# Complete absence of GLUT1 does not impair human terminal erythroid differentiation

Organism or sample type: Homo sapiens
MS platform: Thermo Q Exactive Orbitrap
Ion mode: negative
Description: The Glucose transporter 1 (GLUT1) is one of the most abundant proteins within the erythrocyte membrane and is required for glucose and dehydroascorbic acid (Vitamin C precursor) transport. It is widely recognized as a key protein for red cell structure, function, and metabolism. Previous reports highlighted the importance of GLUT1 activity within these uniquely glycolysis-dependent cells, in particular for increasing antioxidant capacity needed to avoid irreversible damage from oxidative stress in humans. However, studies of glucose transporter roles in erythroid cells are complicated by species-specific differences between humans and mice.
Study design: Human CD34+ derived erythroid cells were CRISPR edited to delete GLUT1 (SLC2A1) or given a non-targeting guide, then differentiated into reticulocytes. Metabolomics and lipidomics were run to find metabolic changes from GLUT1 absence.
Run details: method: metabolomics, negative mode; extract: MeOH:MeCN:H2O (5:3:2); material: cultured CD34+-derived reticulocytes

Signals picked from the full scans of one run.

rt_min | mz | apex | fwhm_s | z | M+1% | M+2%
2.12 | 299.0436 | 5.8e5 | 2 | - | - | -
2.12 | 92.0200 | 3.9e5 | 2 | 1 | 8 | -
2.12 | 316.0738 | 3.3e5 | 2 | 1 | 9 | -
2.12 | 289.1809 | 1.0e5 | 2 | 1 | 29 | -
2.12 | 149.0081 | 9.4e4 | 3 | - | - | -
2.12 | 74.9891 | 5.3e5 | 2 | - | - | -
2.12 | 247.1699 | 1.2e5 | 2 | 1 | 16 | -
2.12 | 317.0713 | 1.2e5 | 2 | - | - | -
2.12 | 349.0549 | 1.1e5 | 2 | 1 | 21 | 51
2.13 | 231.1749 | 2.2e5 | 2 | 1 | 17 | -
2.14 | 143.1064 | 1.7e5 | 21 | - | - | -
2.14 | 227.1647 | 1.3e5 | 2 | 1 | 13 | -
2.14 | 391.2871 | 9.0e4 | 3 | 1 | 25 | -
2.15 | 171.1379 | 3.3e6 | 2 | 1 | 11 | -
2.15 | 329.1608 | 2.7e5 | 2 | 1 | 16 | -
2.15 | 501.4342 | 1.7e5 | 2 | 1 | 34 | -
2.15 | 375.1663 | 1.4e5 | 2 | 1 | 18 | -
2.16 | 271.2277 | 3.1e5 | 2 | 1 | 15 | -
2.16 | 295.2275 | 1.2e5 | 3 | 1 | 18 | -
2.16 | 857.5182 | 8.2e4 | 2 | 1 | 42 | -
2.18 | 269.2120 | 3.5e5 | 3 | 1 | 19 | -
2.18 | 500.2780 | 1.2e5 | 3 | 1 | 27 | 6
2.19 | 351.2026 | 7.9e5 | 16 | 1 | 17 | -
2.19 | 411.1693 | 1.1e5 | 17 | - | - | -
2.20 | 599.3586 | 4.5e5 | 2 | 1 | 43 | -
2.20 | 273.1346 | 3.0e5 | 2 | - | - | -
2.20 | 362.1396 | 1.8e5 | 3 | 1 | 24 | -
2.20 | 635.3355 | 8.1e4 | 2 | 1 | 39 | -
2.21 | 453.2707 | 4.1e5 | 25 | - | - | -
2.21 | 211.1696 | 9.1e4 | 2 | 1 | 16 | -
2.21 | 346.1446 | 2.8e5 | 2 | 1 | 26 | -
2.22 | 233.1541 | 8.7e5 | 2 | 1 | 16 | -
2.22 | 433.2380 | 1.5e5 | 2 | 1 | 35 | -
2.23 | 185.1536 | 4.7e5 | 4 | 1 | 11 | -
2.23 | 297.2432 | 1.5e5 | 3 | 1 | 21 | -
2.23 | 74.9892 | 2.6e5 | 2 | - | - | -
2.23 | 225.0614 | 9.9e4 | 2 | - | - | -
2.24 | 165.0396 | 4.8e7 | 2 | 1 | 4 | 7
2.24 | 149.0082 | 7.3e6 | 2 | 1 | 3 | 6
2.24 | 166.0393 | 4.9e6 | 2 | 1 | 6 | 3
2.24 | 150.0078 | 7.2e5 | 2 | 1 | 6 | 2
2.24 | 423.0737 | 2.8e5 | 2 | 1 | 26 | 44
2.24 | 91.0204 | 2.6e5 | 3 | - | - | -
2.24 | 387.0970 | 1.7e5 | 2 | 1 | 28 | 18
2.24 | 301.1595 | 9.8e4 | 2 | 1 | 16 | -
2.24 | 433.1024 | 8.3e4 | 2 | 1 | 33 | -
2.24 | 467.2861 | 3.4e5 | 30 | 1 | 30 | 8
2.24 | 407.2651 | 3.0e5 | 30 | - | - | -
2.24 | 539.3377 | 2.2e5 | 2 | 1 | 35 | -
2.24 | 470.2607 | 1.3e5 | 30 | 1 | 30 | -
2.24 | 454.2732 | 1.2e5 | 22 | - | - | -
2.26 | 114.9325 | 1.1e5 | 14 | - | - | -
2.28 | 205.1589 | 5.3e6 | 2 | 1 | 15 | 1
2.28 | 441.1950 | 1.5e5 | 2 | 1 | 27 | -
2.28 | 495.1823 | 1.1e5 | 2 | 1 | 29 | 42
2.28 | 522.2012 | 7.8e4 | 2 | 1 | 39 | -
2.28 | 250.1445 | 1.7e5 | 2 | 1 | 19 | -
2.30 | 395.2435 | 1.3e5 | 3 | 1 | 18 | -
2.31 | 539.3380 | 9.0e4 | 2 | 1 | 38 | -
2.32 | 199.1694 | 3.1e6 | 2 | 1 | 12 | -
2.32 | 305.1971 | 2.1e6 | 16 | 1 | 13 | 7
2.32 | 299.2588 | 2.0e5 | 2 | 1 | 21 | -
2.32 | 449.2942 | 2.0e5 | 24 | 1 | 31 | -
2.32 | 529.4653 | 1.7e5 | 2 | 1 | 35 | -
2.32 | 425.1850 | 1.2e5 | 21 | - | - | -
2.32 | 83.0234 | 1.1e5 | 15 | - | - | -
2.32 | 365.2181 | 7.7e5 | 16 | 1 | 20 | 7
2.32 | 297.2432 | 2.5e5 | 3 | 1 | 17 | -
2.34 | 885.5494 | 1.4e6 | 3 | 1 | 51 | 16
2.34 | 429.2128 | 2.1e5 | 11 | 1 | 30 | -
2.34 | 391.3057 | 1.8e5 | 64 | - | - | -
2.34 | 617.4819 | 1.1e5 | 37 | 1 | 49 | 18
2.35 | 293.1755 | 9.5e4 | 2 | - | - | -
2.36 | 299.2013 | 3.2e5 | 2 | 1 | 19 | -
2.36 | 225.1853 | 1.1e5 | 2 | 1 | 14 | -
2.38 | 575.1742 | 9.0e4 | 2 | 1 | 40 | -
2.39 | 239.0591 | 1.4e7 | 2 | 1 | 2 | 10
2.39 | 223.0276 | 1.1e7 | 2 | 1 | 3 | 10
2.39 | 165.0396 | 6.6e6 | 2 | 1 | 4 | 6
2.39 | 240.0579 | 1.7e6 | 2 | 1 | 10 | 6
2.39 | 224.0271 | 1.4e6 | 2 | 1 | 8 | 5
2.39 | 149.0082 | 1.2e6 | 2 | 1 | 3 | 7
2.39 | 166.0392 | 6.8e5 | 2 | 1 | 5 | 5
2.39 | 497.0925 | 2.9e5 | 1 | 1 | 39 | 60
2.39 | 91.0205 | 2.1e5 | 2 | - | - | -
2.39 | 74.9893 | 1.2e5 | 2 | - | - | -
2.39 | 507.1209 | 1.2e5 | 2 | - | - | -
2.43 | 213.1853 | 2.9e5 | 4 | 1 | 13 | -
2.43 | 429.2129 | 2.2e5 | 3 | 1 | 30 | -
2.43 | 655.4213 | 3.4e6 | 2 | 1 | 45 | 10
2.43 | 691.3981 | 5.3e5 | 2 | 1 | 45 | 35
2.43 | 718.4171 | 2.4e5 | 2 | 1 | 46 | 12
2.43 | 701.4271 | 9.5e4 | 2 | 1 | 48 | -
2.45 | 389.3091 | 7.8e6 | 67 | 1 | 26 | 3
2.45 | 641.5724 | 1.1e5 | 12 | 1 | 50 | 16
2.45 | 653.4058 | 9.4e4 | 3 | 1 | 47 | -
2.46 | 375.2933 | 3.5e6 | 44 | 1 | 23 | 3
2.46 | 519.3901 | 7.4e5 | 37 | 1 | 37 | 7
2.46 | 738.5079 | 6.2e5 | 19 | 1 | 48 | 12
2.46 | 701.5939 | 3.7e5 | 33 | 1 | 56 | 18
